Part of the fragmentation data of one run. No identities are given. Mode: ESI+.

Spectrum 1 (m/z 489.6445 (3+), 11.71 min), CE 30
102.068:28 110.036:59 121.065:69 124.081:11 131.071:11 133.086:100 163.040:11 165.091:31 177.112:47 193.050:15 199.126:13 207.067:17 221.139:21 243.152:11

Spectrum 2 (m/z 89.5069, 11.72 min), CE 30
55.935:5 72.938:31 77.999:6 87.004:100

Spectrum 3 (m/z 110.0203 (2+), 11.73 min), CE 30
53.569:98 58.764:85 60.444:89 79.624:98 104.791:96 108.165:100 140.370:98 173.789:88

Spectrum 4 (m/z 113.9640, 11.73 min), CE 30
50.528:24 68.466:100 75.373:20 81.601:20 97.426:41 98.924:24 101.694:22

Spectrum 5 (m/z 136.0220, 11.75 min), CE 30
68.025:100 68.029:66 134.171:23 136.022:65

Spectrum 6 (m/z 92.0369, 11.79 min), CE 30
52.019:100 59.931:18 89.002:33

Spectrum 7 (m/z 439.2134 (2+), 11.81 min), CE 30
89.060:15 133.086:7 184.045:22 184.546:5 206.058:100 206.560:23 325.129:19 325.630:7 347.142:20 347.644:7 355.655:7 385.092:10 429.118:6 473.144:6

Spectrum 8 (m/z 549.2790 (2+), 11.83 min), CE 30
87.044:16 88.023:11 89.060:69 110.036:57 133.086:40 149.024:40 177.112:14 193.050:100 206.058:19 237.076:45 385.092:34 427.226:9 429.119:27 435.739:15

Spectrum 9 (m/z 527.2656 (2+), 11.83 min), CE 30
73.029:18 87.044:24 88.023:15 89.060:73 110.036:70 133.086:42 149.024:41 177.112:17 193.050:100 206.058:21 237.076:47 385.092:34 413.727:13 429.119:21

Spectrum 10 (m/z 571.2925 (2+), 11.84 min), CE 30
87.044:17 88.023:10 89.060:68 110.037:55 133.086:44 149.024:36 177.113:16 193.050:100 206.058:30 237.077:46 385.093:34 429.119:40 457.753:14 553.774:12

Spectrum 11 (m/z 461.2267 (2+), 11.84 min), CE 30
89.060:22 133.086:11 184.045:20 193.050:8 206.058:100 206.560:24 325.129:13 347.142:21 347.644:8 355.656:7 369.155:11 385.093:12 429.120:7 473.146:8

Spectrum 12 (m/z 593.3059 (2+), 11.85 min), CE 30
87.044:23 88.023:13 89.060:89 110.036:62 133.086:62 149.024:41 177.113:25 184.045:12 193.050:100 206.058:39 237.076:52 385.093:42 429.119:56 575.787:16

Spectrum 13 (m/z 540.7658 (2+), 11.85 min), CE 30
87.044:28 88.023:17 89.060:100 110.037:79 133.086:68 149.024:45 177.112:27 184.045:31 193.050:99 206.058:86 206.560:20 237.076:51 385.093:28 429.119:27

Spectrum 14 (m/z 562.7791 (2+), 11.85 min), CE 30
87.044:25 88.023:16 89.060:100 110.037:62 133.086:65 149.024:44 177.113:26 184.045:19 193.050:98 206.058:66 237.076:51 281.103:13 385.093:27 429.119:36

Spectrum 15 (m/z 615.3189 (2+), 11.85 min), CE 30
87.044:31 89.060:100 102.068:15 110.036:61 133.086:71 149.024:34 177.113:28 184.045:16 193.050:83 206.058:44 237.076:41 385.093:37 429.119:53 597.800:14

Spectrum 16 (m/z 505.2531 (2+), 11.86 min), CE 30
89.060:35 133.086:18 184.045:28 193.050:10 206.058:100 206.560:22 347.142:7 369.155:12 385.093:16 391.168:12 399.682:9 413.181:7 429.119:8 473.146:9

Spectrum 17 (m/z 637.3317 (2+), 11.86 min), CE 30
89.060:100 102.068:17 110.037:57 133.086:83 149.024:33 177.113:32 184.045:19 193.050:71 206.058:57 221.139:14 237.076:36 385.093:36 429.119:53 619.813:14

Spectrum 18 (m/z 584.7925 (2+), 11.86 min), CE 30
87.044:30 89.060:100 102.068:16 110.037:53 133.086:66 149.024:27 177.113:29 184.045:25 193.050:53 206.058:76 206.560:15 237.076:26 385.093:19 429.119:27

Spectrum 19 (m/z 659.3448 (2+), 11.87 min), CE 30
102.068:19 110.037:68 124.081:15 133.086:100 149.024:37 177.113:42 184.045:23 193.050:76 206.058:67 221.139:18 237.077:41 281.103:14 385.093:43 429.119:61

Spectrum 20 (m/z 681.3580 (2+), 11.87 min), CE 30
102.068:21 110.036:63 124.081:15 133.086:100 149.024:38 177.112:48 184.045:24 193.050:67 206.058:76 221.139:19 237.076:37 385.092:40 429.119:54 473.145:16

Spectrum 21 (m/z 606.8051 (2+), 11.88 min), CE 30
87.044:34 89.060:100 102.068:17 110.036:42 133.086:72 149.024:24 177.112:31 184.045:28 193.050:44 206.058:72 206.559:18 237.076:17 385.092:19 429.119:15

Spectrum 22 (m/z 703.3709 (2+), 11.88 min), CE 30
102.068:17 110.036:54 133.086:100 149.024:39 177.112:41 184.045:24 193.050:68 206.058:67 206.560:15 221.139:20 237.076:32 385.092:39 429.119:54 473.145:18

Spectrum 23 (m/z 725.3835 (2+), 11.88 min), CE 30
102.068:20 110.036:53 133.086:100 149.024:34 177.112:40 184.045:22 193.050:67 206.058:68 206.560:13 221.139:18 237.076:33 385.092:46 429.119:58 473.145:19

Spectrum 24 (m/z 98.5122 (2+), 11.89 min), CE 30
56.943:23 57.936:54 68.491:37 71.050:12 72.938:64 79.055:38 81.070:100 87.004:76 90.948:21 97.010:16 98.512:22 113.964:54 116.972:10 131.974:41

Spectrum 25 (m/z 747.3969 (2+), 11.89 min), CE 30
110.036:49 133.086:100 149.024:35 177.112:43 184.045:25 193.050:67 206.058:75 206.560:16 221.139:20 237.076:31 385.093:46 429.119:55 473.145:19 747.398:16

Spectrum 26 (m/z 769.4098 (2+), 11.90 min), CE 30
110.037:44 133.086:100 149.024:38 177.113:44 184.045:33 193.050:71 206.058:86 206.560:21 221.139:17 237.077:31 385.093:48 429.119:51 430.123:14 473.146:21

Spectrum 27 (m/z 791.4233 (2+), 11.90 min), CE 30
110.037:38 133.086:100 149.024:31 177.113:44 184.045:25 193.050:51 206.058:73 206.560:15 221.139:22 237.077:25 385.093:40 429.119:48 473.146:20 791.426:18

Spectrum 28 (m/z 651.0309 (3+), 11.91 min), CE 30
149.024:22 162.032:11 177.113:31 184.045:33 193.050:49 199.126:11 206.058:100 206.560:23 221.139:17 237.077:22 281.103:9 385.093:30 429.120:26 473.146:13

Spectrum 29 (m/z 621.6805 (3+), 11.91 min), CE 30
133.086:47 149.024:18 162.032:11 177.113:25 184.045:32 193.050:36 199.126:7 206.058:100 206.560:23 221.139:12 237.076:15 385.093:22 429.119:18 473.146:10

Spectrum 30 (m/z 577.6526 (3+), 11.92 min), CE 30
133.086:43 149.024:10 162.032:9 177.113:19 184.045:27 184.546:6 193.050:18 206.058:100 206.560:23 221.139:9 237.076:7 385.093:17 429.119:10 473.145:9

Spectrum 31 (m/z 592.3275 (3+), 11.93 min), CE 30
133.086:39 149.024:11 162.031:9 177.112:19 184.045:32 184.546:6 193.050:18 206.058:100 206.560:20 221.139:9 237.076:7 385.093:16 429.119:10 473.146:8

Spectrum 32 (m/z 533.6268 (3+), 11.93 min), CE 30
133.086:34 149.024:7 162.032:9 177.113:15 184.045:28 184.546:6 193.050:13 206.058:100 206.560:24 221.139:7 369.154:5 385.092:14 429.119:7 473.145:8

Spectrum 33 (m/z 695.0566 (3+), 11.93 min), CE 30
149.024:18 162.032:11 177.113:31 184.045:32 193.050:37 199.126:8 206.058:100 206.560:24 221.139:15 237.077:18 281.103:10 385.093:25 429.119:19 473.146:13

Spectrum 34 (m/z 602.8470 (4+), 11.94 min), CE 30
177.113:26 184.045:29 184.546:7 193.050:22 199.126:8 206.058:100 206.560:24 221.139:14 237.077:8 281.103:7 325.130:6 385.093:18 429.120:9 473.146:9

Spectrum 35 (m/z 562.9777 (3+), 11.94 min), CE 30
133.086:39 149.024:12 162.032:9 177.113:18 184.045:30 193.050:19 206.058:100 206.560:23 221.139:6 237.077:6 385.093:15 386.096:5 429.120:9 473.146:9

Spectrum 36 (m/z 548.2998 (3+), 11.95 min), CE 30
124.081:5 133.086:38 149.024:9 162.032:11 177.113:16 184.045:27 184.546:7 193.050:15 206.058:100 206.560:26 221.139:8 385.093:15 429.120:9 473.146:7

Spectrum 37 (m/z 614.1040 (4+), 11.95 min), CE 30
177.113:25 184.045:28 184.546:5 193.050:25 199.126:8 206.058:100 206.560:22 221.139:13 237.077:9 281.103:7 325.130:6 385.093:17 429.120:11 473.147:9

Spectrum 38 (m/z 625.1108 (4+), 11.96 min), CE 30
177.113:30 184.045:28 184.546:6 193.050:28 199.126:10 206.058:100 206.560:26 221.139:16 237.077:13 281.103:11 325.129:8 385.093:17 429.119:11 473.145:9

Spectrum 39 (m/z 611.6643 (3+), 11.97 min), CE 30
133.086:57 149.024:18 162.032:11 177.113:27 184.045:32 193.050:25 199.126:8 206.058:100 206.560:25 221.139:13 237.077:11 281.103:8 385.093:15 473.145:8

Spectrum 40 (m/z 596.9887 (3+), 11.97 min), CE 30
133.086:49 149.024:17 162.032:13 177.113:22 180.102:24 184.045:29 193.050:26 206.058:100 206.560:21 221.139:11 237.077:10 303.172:11 304.175:12 385.093:14

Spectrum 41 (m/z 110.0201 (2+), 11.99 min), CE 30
52.063:17 59.097:17 62.936:15 72.323:18 95.572:17 97.424:100 135.577:15 142.608:16 144.593:19 179.960:16 199.089:16 218.272:17

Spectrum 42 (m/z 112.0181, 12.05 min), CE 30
54.999:92 76.076:88 91.055:88 107.994:100

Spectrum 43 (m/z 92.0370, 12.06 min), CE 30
52.019:43 59.931:30 89.002:100 90.001:11

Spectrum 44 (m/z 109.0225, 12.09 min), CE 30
54.345:82 56.829:98 59.471:70 61.791:87 61.864:79 70.635:100 74.321:80

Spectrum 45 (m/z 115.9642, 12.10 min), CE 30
52.398:20 55.090:21 68.650:100 69.671:21 82.114:22 90.593:19 97.422:34 97.428:47

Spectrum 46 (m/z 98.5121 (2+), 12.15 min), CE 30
56.943:50 57.936:86 68.488:23 72.938:98 81.070:64 87.004:100 88.005:25 90.948:40 96.009:26 97.010:21 113.964:87 115.964:22 116.972:22 131.975:48

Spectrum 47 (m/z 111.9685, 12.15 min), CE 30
56.944:90 57.797:85 70.633:100

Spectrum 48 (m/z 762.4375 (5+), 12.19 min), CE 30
265.165:11 281.103:22 302.080:100 302.581:39 325.130:18 385.093:41 386.097:10 429.120:26 473.145:13 577.137:19 621.161:21 758.830:18 759.034:14 762.439:26

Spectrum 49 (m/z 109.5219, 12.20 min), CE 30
50.007:22 59.165:26 68.101:59 68.105:100 71.182:22 73.953:24 84.426:24 97.424:79

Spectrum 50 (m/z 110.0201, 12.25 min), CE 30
55.966:81 71.096:83 74.948:88 79.039:100

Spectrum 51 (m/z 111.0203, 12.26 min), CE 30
51.177:38 57.227:44 59.012:42 63.143:46 69.409:100 73.176:50 74.970:50 93.746:43 97.423:55

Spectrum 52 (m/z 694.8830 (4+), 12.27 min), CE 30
193.050:71 199.126:11 206.058:72 206.560:18 221.139:24 237.077:33 281.103:14 302.080:100 302.581:43 385.093:27 429.119:18 577.136:14 621.163:10 920.840:11

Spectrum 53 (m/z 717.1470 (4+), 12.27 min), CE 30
199.126:14 206.058:80 206.560:21 221.139:25 237.077:42 281.103:17 302.080:100 302.581:37 325.130:11 385.093:28 398.101:11 429.120:18 577.135:13 621.161:12

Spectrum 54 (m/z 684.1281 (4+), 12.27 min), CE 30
193.050:63 206.058:68 206.560:16 221.139:17 237.077:23 280.066:11 281.103:11 302.080:100 302.581:34 325.129:8 385.093:20 429.120:14 577.137:11 621.163:8

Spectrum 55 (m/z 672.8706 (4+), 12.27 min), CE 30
193.050:57 199.126:11 206.058:63 206.560:16 221.139:19 237.077:24 281.103:12 302.080:100 302.581:38 385.093:22 398.101:10 429.120:14 577.136:10 621.161:9

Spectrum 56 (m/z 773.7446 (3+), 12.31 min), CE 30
177.113:32 184.045:28 193.050:100 206.058:69 206.560:18 221.139:16 237.077:47 281.103:15 302.080:86 302.581:29 385.093:34 429.120:18 577.137:19 621.162:24

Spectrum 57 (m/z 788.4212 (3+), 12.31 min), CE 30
177.113:39 184.045:23 193.050:100 206.058:65 206.560:16 221.139:20 237.076:51 281.103:16 302.079:93 302.581:33 385.093:35 429.119:21 577.135:20 621.161:23

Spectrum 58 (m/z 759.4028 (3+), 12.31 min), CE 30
177.113:36 184.045:22 193.050:94 206.058:63 206.560:14 221.139:19 237.077:40 281.102:13 302.079:100 302.581:33 385.093:28 429.119:17 577.136:18 621.162:25

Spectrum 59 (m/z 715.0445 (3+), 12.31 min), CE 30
149.024:51 177.113:34 184.045:23 193.050:97 206.058:71 206.560:14 221.139:14 237.077:39 302.079:100 302.581:33 385.093:35 429.119:18 577.136:21 621.162:18

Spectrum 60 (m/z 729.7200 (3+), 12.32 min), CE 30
177.113:30 184.045:25 193.050:82 206.058:64 206.560:15 221.139:14 237.077:30 281.103:13 302.080:100 302.581:35 385.093:27 429.120:16 577.137:17 621.162:15

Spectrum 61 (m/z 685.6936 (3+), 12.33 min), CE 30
149.024:33 177.113:28 184.045:20 193.050:65 206.058:56 206.560:11 221.139:12 237.077:23 280.066:11 302.080:100 302.581:35 385.093:23 429.120:12 577.136:13

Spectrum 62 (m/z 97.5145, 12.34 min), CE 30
52.926:6 55.935:37 56.943:49 56.966:6 57.936:12 66.928:5 70.066:10 72.938:100 77.999:8 79.055:9 87.004:74 90.948:39 96.010:7

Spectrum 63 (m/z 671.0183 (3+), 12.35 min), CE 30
149.024:31 177.113:31 184.045:19 193.050:56 206.058:56 206.560:14 221.139:12 237.077:19 280.066:12 281.103:10 302.080:100 302.581:32 385.093:21 429.120:10

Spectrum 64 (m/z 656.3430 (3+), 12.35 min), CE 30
149.024:26 177.113:23 184.045:17 193.050:50 206.058:48 206.560:12 221.139:12 237.077:19 280.066:11 281.103:10 302.080:100 302.581:34 385.093:19 429.119:9

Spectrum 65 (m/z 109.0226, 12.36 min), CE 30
65.676:10 67.810:100 67.814:25 97.424:54

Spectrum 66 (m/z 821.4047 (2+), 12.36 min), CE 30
133.086:77 149.024:80 177.113:33 184.045:19 193.050:100 206.058:50 237.077:42 302.080:78 302.581:25 385.093:29 429.119:17 577.136:28 621.162:45 821.405:24

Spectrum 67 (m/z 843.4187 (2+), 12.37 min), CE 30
133.086:83 149.024:71 177.113:35 184.045:17 193.050:90 206.058:50 237.076:34 302.080:100 302.581:29 385.093:26 429.119:15 577.136:25 621.162:33 843.416:23

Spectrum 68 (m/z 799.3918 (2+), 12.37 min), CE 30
110.037:36 133.086:92 149.024:75 177.113:35 184.045:20 193.050:100 206.058:49 237.077:41 302.080:95 302.581:27 385.093:31 429.119:18 577.136:28 621.162:40

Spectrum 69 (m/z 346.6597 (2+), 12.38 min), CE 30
126.092:4 168.102:5 180.102:100 181.106:9 305.187:7 327.147:5 365.117:44 366.120:8 388.132:6

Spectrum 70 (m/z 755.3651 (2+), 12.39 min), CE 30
110.036:33 133.086:76 149.024:69 177.113:26 184.045:22 193.050:99 206.058:55 237.076:35 302.079:100 302.581:29 385.093:29 429.119:17 577.135:25 621.162:29

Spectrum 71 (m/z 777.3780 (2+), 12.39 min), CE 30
110.037:36 133.086:85 149.024:68 177.113:33 184.045:21 193.050:89 206.058:54 237.077:33 302.079:100 302.581:33 385.093:24 429.120:14 577.136:23 621.161:26

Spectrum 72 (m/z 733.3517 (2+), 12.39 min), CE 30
110.036:33 133.086:73 149.024:55 177.113:30 184.045:18 193.050:87 206.058:51 237.076:37 302.079:100 302.581:25 385.093:28 429.119:16 577.135:23 621.161:32

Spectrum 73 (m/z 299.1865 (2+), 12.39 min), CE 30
83.086:5 108.081:16 126.092:7 150.092:8 168.102:58 169.106:4 180.102:100 181.106:9 293.187:12

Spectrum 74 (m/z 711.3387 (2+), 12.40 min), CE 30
110.036:25 133.086:59 149.024:48 177.113:22 184.045:16 193.050:76 206.058:47 237.076:29 302.079:100 302.581:26 385.093:23 429.119:14 577.135:19 621.161:20

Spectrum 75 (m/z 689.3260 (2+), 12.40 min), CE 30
110.036:29 133.086:53 149.024:60 177.112:19 184.045:18 193.050:100 206.058:48 237.076:34 302.079:93 302.581:26 385.093:25 429.119:16 577.136:15 621.162:19

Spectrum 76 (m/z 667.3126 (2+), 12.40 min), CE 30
110.036:26 133.086:51 149.024:49 177.112:18 184.045:15 193.050:86 206.058:49 237.076:35 302.079:100 302.581:24 385.093:26 429.119:15 577.136:15 621.161:17

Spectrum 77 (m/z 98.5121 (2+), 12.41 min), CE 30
56.943:50 57.936:85 72.938:100 81.070:44 87.004:80 88.005:17 90.948:28 96.009:27 97.010:16 98.512:22 113.964:72 115.965:17 116.972:17 131.974:39

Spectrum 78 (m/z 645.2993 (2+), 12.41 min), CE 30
89.060:56 110.036:21 133.086:39 149.024:38 177.112:15 184.045:16 193.050:68 206.058:44 237.076:24 280.066:13 302.079:100 302.581:28 385.093:20 577.135:13

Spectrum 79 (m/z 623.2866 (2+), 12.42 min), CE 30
89.060:47 110.037:13 133.086:33 149.024:30 177.113:12 184.045:11 193.050:51 206.058:34 237.076:20 302.079:100 302.581:24 385.092:17 517.717:11 577.135:11

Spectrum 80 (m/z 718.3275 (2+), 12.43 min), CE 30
103.039:28 110.037:47 133.086:93 149.024:50 177.113:42 184.045:31 193.050:81 206.058:71 221.139:16 237.077:27 302.079:100 302.581:28 385.093:25 398.101:20

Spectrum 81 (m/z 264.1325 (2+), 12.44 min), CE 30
72.938:23 97.422:10 113.964:100 131.974:68 154.991:30 159.117:23 214.100:16 223.106:27 225.610:12 234.614:37 235.116:11 243.620:12 353.248:20 355.264:24

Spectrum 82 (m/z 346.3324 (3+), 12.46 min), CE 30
88.076:3 132.102:11 150.113:9 168.103:2 180.102:34 181.106:2 193.050:2 302.308:3 305.187:1 326.146:2 346.332:100 365.116:16 366.119:3 388.133:3

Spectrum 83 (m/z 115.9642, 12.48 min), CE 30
67.409:100 70.683:81 75.263:88 85.221:93

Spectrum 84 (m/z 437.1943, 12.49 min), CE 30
303.120:1 437.194:100

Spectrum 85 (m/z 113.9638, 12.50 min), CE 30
51.146:78 72.003:100 86.359:72

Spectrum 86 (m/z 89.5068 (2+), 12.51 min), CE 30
55.935:4 72.938:26 77.999:5 87.004:83 87.506:4 96.009:13 98.512:22 108.958:12 113.964:100 115.964:5 131.974:57 154.991:16

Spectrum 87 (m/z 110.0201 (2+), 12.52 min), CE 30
68.733:100 76.571:30 92.573:23 94.517:27 97.425:70 141.971:24

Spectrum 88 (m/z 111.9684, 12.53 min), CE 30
51.520:94 65.671:85 78.013:86 97.424:100

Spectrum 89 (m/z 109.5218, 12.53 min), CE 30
54.323:95 70.495:90 73.598:100 77.144:96 90.245:88 104.935:81

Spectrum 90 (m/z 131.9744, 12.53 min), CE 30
72.938:22 88.005:100 89.002:22 97.010:97 98.008:36 113.964:23 115.964:27

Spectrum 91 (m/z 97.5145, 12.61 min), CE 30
55.055:5 55.935:44 56.943:44 57.936:13 69.070:5 70.066:5 72.938:100 75.018:4 79.055:6 81.070:6 86.007:6 87.004:50 90.948:35 96.010:14

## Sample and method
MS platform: Thermo Scientific Q Exactive Plus
Accession: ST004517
